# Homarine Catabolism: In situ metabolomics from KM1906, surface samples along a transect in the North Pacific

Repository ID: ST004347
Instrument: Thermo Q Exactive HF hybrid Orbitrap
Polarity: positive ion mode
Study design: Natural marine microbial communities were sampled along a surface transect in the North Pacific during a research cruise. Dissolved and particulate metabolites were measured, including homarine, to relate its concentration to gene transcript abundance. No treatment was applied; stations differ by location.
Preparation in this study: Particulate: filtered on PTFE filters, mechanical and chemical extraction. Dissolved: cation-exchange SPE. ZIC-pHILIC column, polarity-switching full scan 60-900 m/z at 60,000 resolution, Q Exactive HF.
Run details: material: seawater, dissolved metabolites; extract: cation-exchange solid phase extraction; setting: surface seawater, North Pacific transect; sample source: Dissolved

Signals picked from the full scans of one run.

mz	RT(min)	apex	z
323.910	13.44	1.7e4	-
220.925	13.46	3.8e4	-
553.870	13.46	1.6e4	-
222.964	13.47	3.5e4	-
268.893	13.47	2.9e4	-
164.930	13.47	2.4e4	-
369.135	13.47	1.7e4	-
140.126	13.49	1.7e4	-
200.983	13.50	5.4e4	-
397.916	13.50	4.3e4	-
304.900	13.50	3.3e4	-
440.906	13.50	2.1e4	-
244.947	13.50	1.9e4	-
231.159	13.50	1.7e4	-
620.781	13.52	2.0e4	-
476.892	13.52	2.0e4	-
122.007	13.53	3.0e4	-
186.944	13.53	2.2e4	-
363.002	13.53	1.9e4	-
166.050	13.53	1.7e4	-
162.929	13.55	8.6e4	-
522.872	13.55	1.7e4	-
129.091	13.55	1.6e4	-
256.166	13.58	1.7e4	-
70.066	13.60	8.7e4	-
547.916	13.60	1.6e4	-
108.081	13.61	2.3e4	-
482.837	13.63	2.6e4	-
404.859	13.63	1.7e4	-
142.948	13.64	4.4e4	-
321.914	13.64	2.2e4	-
75.094	13.64	1.9e4	-
144.081	13.64	1.6e4	-
422.870	13.66	4.3e4	-
473.897	13.66	2.7e4	-
393.958	13.66	1.9e4	-
357.880	13.66	1.6e4	-
395.920	13.68	3.9e4	-
457.880	13.68	2.5e4	-
244.933	13.68	2.0e4	-
435.951	13.68	1.8e4	-
246.099	13.69	1.8e4	-
261.143	13.69	1.6e4	-
480.861	13.69	1.5e4	-
60.058	13.71	4.9e4	-
267.986	13.71	2.4e4	-
468.942	13.71	1.7e4	-
344.892	13.71	1.6e4	-
241.059	13.71	1.6e4	-
469.939	13.72	5.3e4	-
600.850	13.72	1.8e4	-
89.060	13.74	1.5e4	-
502.881	13.74	1.5e4	-
224.022	13.75	3.0e4	-
147.080	13.75	1.8e4	-
77.039	13.79	3.7e4	-
246.004	13.79	3.5e4	-
456.883	13.79	2.9e4	-
578.868	13.79	2.0e4	-
362.929	13.79	1.7e4	-
262.939	13.80	3.7e4	-
642.874	13.80	2.8e4	-
234.134	13.80	2.2e4	-
232.022	13.80	1.9e4	-
295.973	13.80	1.6e4	-
387.939	13.82	2.9e4	-
420.930	13.82	2.4e4	-
442.913	13.82	1.6e4	-
308.939	13.85	4.7e4	-
309.973	13.85	4.1e4	-
329.018	13.85	3.0e4	-
414.930	13.85	2.2e4	-
122.060	13.85	1.7e4	-
268.947	13.86	1.0e5	-
318.939	13.86	4.8e4	-
321.967	13.86	3.6e4	-
230.175	13.86	1.7e4	-
270.041	13.88	5.3e4	-
465.985	13.88	4.3e4	-
364.935	13.88	2.2e4	-
96.053	13.88	1.7e4	-
448.959	13.91	4.0e4	-
362.993	13.91	2.5e4	-
319.107	13.91	2.5e4	-
461.030	13.91	1.7e4	-
140.143	13.91	1.6e4	-
84.045	13.91	1.5e4	-
323.001	13.91	1.5e4	-
364.027	13.93	5.3e4	-
524.904	13.93	5.2e4	-
286.957	13.93	4.2e4	-
317.943	13.93	1.7e4	-
158.118	13.93	1.6e4	-
602.881	13.94	4.6e4	-
542.915	13.94	4.2e4	-
313.984	13.94	3.4e4	-
444.003	13.94	2.5e4	-
396.395	13.94	1.6e4	-
340.348	13.94	1.5e4	-
390.964	13.97	2.7e4	-
274.932	13.97	1.7e4	-
451.928	13.99	1.5e4	-
97.065	14.00	2.2e4	-
212.165	14.00	1.6e4	-
398.913	14.03	2.7e4	-
316.188	14.03	1.8e4	-
357.099	14.05	2.5e4	-
500.891	14.05	2.0e4	-
578.868	14.05	1.9e4	-
210.196	14.08	1.8e4	-
288.290	14.08	1.7e4	-
468.942	14.08	1.6e4	-
272.143	14.08	1.5e4	-
196.941	14.10	1.9e4	-
130.061	14.10	1.7e4	-
522.873	14.10	1.6e4	-
280.900	14.10	1.5e4	-
391.961	14.11	1.0e5	1
440.906	14.11	1.9e4	-
338.870	14.11	1.6e4	-
156.949	14.13	7.9e4	-
232.985	14.13	2.3e4	-
134.967	14.14	9.3e4	-
224.022	14.14	2.3e4	-
596.878	14.14	1.8e4	-
582.839	14.14	1.5e4	-
166.065	14.16	1.8e4	-
520.837	14.18	1.6e4	-
75.094	14.18	1.6e4	-
217.007	14.18	1.6e4	-
241.049	14.18	1.6e4	-
276.898	14.19	2.6e4	-
77.039	14.21	2.9e4	-
267.986	14.21	2.4e4	-
576.833	14.21	2.1e4	-
442.860	14.21	1.9e4	-
205.947	14.21	1.7e4	-
289.925	14.21	1.6e4	-
498.855	14.22	5.5e4	1
342.900	14.22	2.5e4	-
354.051	14.22	2.5e4	-
618.804	14.22	2.1e4	-
306.852	14.22	2.0e4	-
384.403	14.22	1.9e4	-
236.985	14.22	1.8e4	-
224.979	14.22	1.8e4	-
420.878	14.24	5.5e4	-
240.956	14.24	5.2e4	-
184.949	14.24	5.1e4	-
378.905	14.24	4.9e4	-
204.913	14.24	4.1e4	-
373.950	14.24	3.8e4	-
300.928	14.24	3.8e4	-
239.923	14.24	3.7e4	-
180.894	14.24	3.2e4	-
493.900	14.24	2.2e4	-
295.973	14.24	2.2e4	-
497.859	14.24	1.6e4	-
149.117	14.24	1.5e4	-
158.913	14.25	3.5e4	-
144.934	14.25	3.0e4	-
319.880	14.25	1.8e4	-
404.819	14.25	1.6e4	-
133.028	14.27	1.0e5	-
284.870	14.27	5.9e4	-
88.113	14.27	5.3e4	-
249.185	14.27	1.9e4	-
303.915	14.27	1.7e4	-
384.833	14.27	1.7e4	-
382.837	14.29	9.0e4	-
166.015	14.29	4.8e4	-
497.831	14.29	2.1e4	-
251.991	14.30	5.6e4	-
460.815	14.30	1.9e4	-
612.825	14.32	1.9e4	-
607.870	14.33	4.3e4	-
375.930	14.33	2.8e4	-
601.853	14.33	2.4e4	-
450.904	14.33	2.2e4	-
380.885	14.33	2.0e4	-
330.954	14.33	2.0e4	-
371.865	14.33	2.0e4	-
455.860	14.33	1.6e4	-
183.102	14.33	1.5e4	-
487.921	14.35	6.4e4	-
281.008	14.35	2.0e4	-
606.808	14.35	1.8e4	-
202.144	14.35	1.8e4	-
288.290	14.35	1.5e4	-
372.926	14.36	7.0e4	-
211.005	14.36	2.0e4	-
259.929	14.36	1.8e4	-
213.077	14.36	1.8e4	-
73.040	14.36	1.7e4	-
71.050	14.36	1.7e4	-
139.979	14.36	1.5e4	-
120.056	14.38	4.6e4	-
60.058	14.38	4.3e4	-
96.056	14.38	3.9e4	-
85.051	14.38	3.7e4	-
